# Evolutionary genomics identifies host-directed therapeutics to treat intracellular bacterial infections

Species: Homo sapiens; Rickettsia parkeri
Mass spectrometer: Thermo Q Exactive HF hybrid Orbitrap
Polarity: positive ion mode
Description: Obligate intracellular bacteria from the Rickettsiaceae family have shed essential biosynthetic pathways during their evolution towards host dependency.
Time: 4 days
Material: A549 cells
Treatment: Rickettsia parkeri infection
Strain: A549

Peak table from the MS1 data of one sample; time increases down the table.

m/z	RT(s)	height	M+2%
723.7624	502	1.0e6	-
725.6056	503	1.2e6	15
734.7137	503	1.2e6	-
721.7545	503	8.0e6	-
698.6424	503	6.7e6	12
763.7649	503	3.0e6	-
862.7105	503	2.8e6	16
707.7390	503	9.4e5	-
695.7389	504	2.3e6	14
662.6446	504	1.2e6	-
608.6343	504	1.1e7	9
658.6497	504	6.5e6	-
764.5745	504	6.3e6	-
777.7809	504	2.9e6	-
720.6503	504	2.9e6	-
709.7531	504	2.1e6	14
962.7573	504	1.4e6	-
630.6170	504	1.0e6	-
856.7165	505	7.0e6	-
840.7287	505	6.2e6	15
882.7314	505	6.0e6	-
852.6454	505	2.0e6	-
1348.2799	505	1.8e6	35
764.7685	505	1.6e6	13
912.7405	506	1.6e6	-
723.7329	506	2.7e6	-
880.6777	506	1.8e6	28
860.7064	506	1.2e6	-
1325.2751	506	1.1e6	-
614.6243	506	1.0e6	-
660.6652	507	5.5e6	13
688.6004	507	1.5e6	-
771.7189	507	1.0e6	-
1300.2826	507	2.4e6	41
680.6549	507	2.2e6	16
695.7031	507	2.0e6	-
264.2684	507	1.9e6	-
747.7701	507	1.8e6	16
694.6820	507	1.4e6	-
761.7859	507	1.3e6	-
766.5813	507	1.0e6	-
1322.2644	507	6.8e6	43
708.6979	507	5.6e6	-
724.7365	507	1.5e6	-
636.6567	509	3.1e6	-
735.7703	509	6.8e6	-
722.7580	509	4.4e6	-
656.6317	509	2.7e6	-
858.7308	510	4.7e6	-
886.7221	510	2.0e6	16
1030.8054	511	1.2e6	26
884.7461	511	3.3e6	-
699.5960	511	2.6e6	-
832.7155	511	1.6e6	19
800.7168	512	1.9e6	17
786.7010	512	1.9e6	19
721.5786	512	9.7e5	13
700.5994	513	1.1e6	-
1056.8215	514	1.0e6	-
814.6687	517	1.3e6	17
652.6609	519	2.0e6	11
1006.7840	520	9.3e5	26
622.6502	523	4.3e6	6
812.6552	523	3.0e6	-
723.7703	523	1.0e6	-
709.7545	523	1.4e6	-
926.7578	524	4.2e6	19
686.6426	524	3.4e6	-
874.7265	525	9.3e6	18
664.6607	525	9.5e6	9
646.6501	525	2.9e6	-
765.7811	525	1.8e6	14
751.7651	525	1.6e6	18
694.6712	525	1.6e6	-
722.7141	525	1.2e6	11
1336.9291	526	1.4e6	41
648.6656	527	1.9e6	-
922.7238	527	1.3e6	-
762.6613	528	1.0e6	-
1362.9452	528	6.6e6	37
1367.8996	528	1.9e6	37
967.8216	530	1.3e6	-
696.6506	533	2.6e6	14
701.6060	533	1.7e6	13
838.6927	533	1.4e6	-
1388.9607	534	5.9e6	40
1393.9149	534	1.7e6	38
788.6762	535	1.2e6	-
722.6663	535	8.1e6	15
727.6214	535	3.9e6	15
806.7600	535	9.7e5	18
748.6820	536	2.6e6	-
753.6371	536	1.0e6	14
662.6813	538	3.1e6	12
858.6943	538	2.8e6	17
884.7469	538	2.8e6	-
864.7084	538	1.9e6	-
749.7864	538	1.1e6	-
1054.2975	538	9.2e5	99
1414.9753	539	3.4e6	-
1419.9294	539	1.0e6	43
694.7188	540	2.0e6	13
723.7704	540	8.9e6	15
737.7860	540	7.7e6	15
658.6476	540	2.7e6	-
709.7546	540	1.0e6	-
1376.9600	541	1.1e6	36
678.6761	541	8.3e6	-
660.6656	542	2.6e6	-
765.7799	542	1.3e6	-
779.7965	542	1.5e6	17
679.6795	543	4.3e6	-
700.6580	543	3.0e6	14
886.7604	543	1.6e6	-
860.7449	544	1.3e6	-
882.7331	547	5.0e6	-
769.6315	548	1.8e6	15
738.6605	549	3.2e6	15
1338.9442	550	1.3e6	44
842.7010	550	1.1e6	16
1417.9069	550	9.9e5	-
1369.9134	551	2.7e6	40
1347.9332	551	2.3e6	34
984.7992	551	1.9e6	-
1428.9890	551	1.3e6	-
1034.8149	551	1.2e6	-
767.6873	551	9.5e5	-
848.7698	551	3.4e6	21
820.7361	552	1.3e6	-
736.6813	552	1.3e6	-
918.8100	552	1.1e6	-
966.7543	552	7.1e6	24
1440.9896	552	6.4e6	-
834.7547	552	3.3e6	23
1367.9698	552	2.7e6	-
890.7232	552	2.7e6	-
814.6916	552	1.9e6	-
793.7064	552	1.7e6	-
890.7801	552	1.3e6	-
1395.9281	553	1.1e7	43
1373.9485	553	1.0e7	38
575.5035	553	2.8e6	-
861.7741	553	2.6e6	-
547.4721	553	2.5e6	-
301.7946	553	1.4e6	-
1010.8148	553	9.9e5	-
347.7365	553	9.3e5	-
1475.0685	554	1.1e6	-
860.7708	554	4.7e6	-
874.7862	554	3.8e6	-
954.7887	554	2.4e6	20
831.7192	554	1.9e6	-
862.7805	554	1.0e6	-
866.7795	555	1.5e6	30
992.7659	555	1.4e6	-
916.7393	555	3.3e6	-
892.7952	555	1.8e6	-
846.7539	555	1.7e6	-
902.7573	556	8.1e6	15
819.7245	556	2.1e6	-
651.6844	556	1.5e6	-
1424.9562	556	1.1e6	-
1468.0092	557	3.1e6	-
760.5850	557	1.3e6	-
894.8068	557	1.1e6	-
920.8231	557	9.6e5	-
650.6809	557	3.0e6	-
917.7422	557	2.1e6	-
301.7896	558	1.4e6	-
795.6475	558	1.4e6	26
301.7981	558	9.5e5	-
1421.9424	558	7.1e6	46
1399.9637	558	6.4e6	43
928.7728	558	6.0e6	21
969.8352	558	5.7e6	25
1467.0060	558	3.2e6	-
573.4878	558	1.0e6	-
995.8515	559	1.5e6	-
943.7585	559	1.4e6	-
924.8009	559	1.2e6	-
840.7074	560	8.8e6	-
886.7869	560	2.4e6	-
752.6760	560	1.1e6	-
910.7878	560	1.0e6	-
624.6408	561	1.3e6	-
1128.3151	562	1.2e6	106
1447.9581	563	3.1e6	45
1425.9781	563	2.8e6	45
896.7121	563	2.0e6	-
950.8168	563	3.6e6	-
1378.9747	563	3.3e6	35
942.7551	563	2.2e6	-
907.7536	563	1.3e6	-
424.3634	564	1.0e6	-
936.8019	564	3.0e6	-
922.7845	564	1.6e6	-
871.6784	564	2.3e6	23
1493.0216	564	1.3e6	-
896.7590	564	9.9e5	-
778.6919	565	2.6e6	-
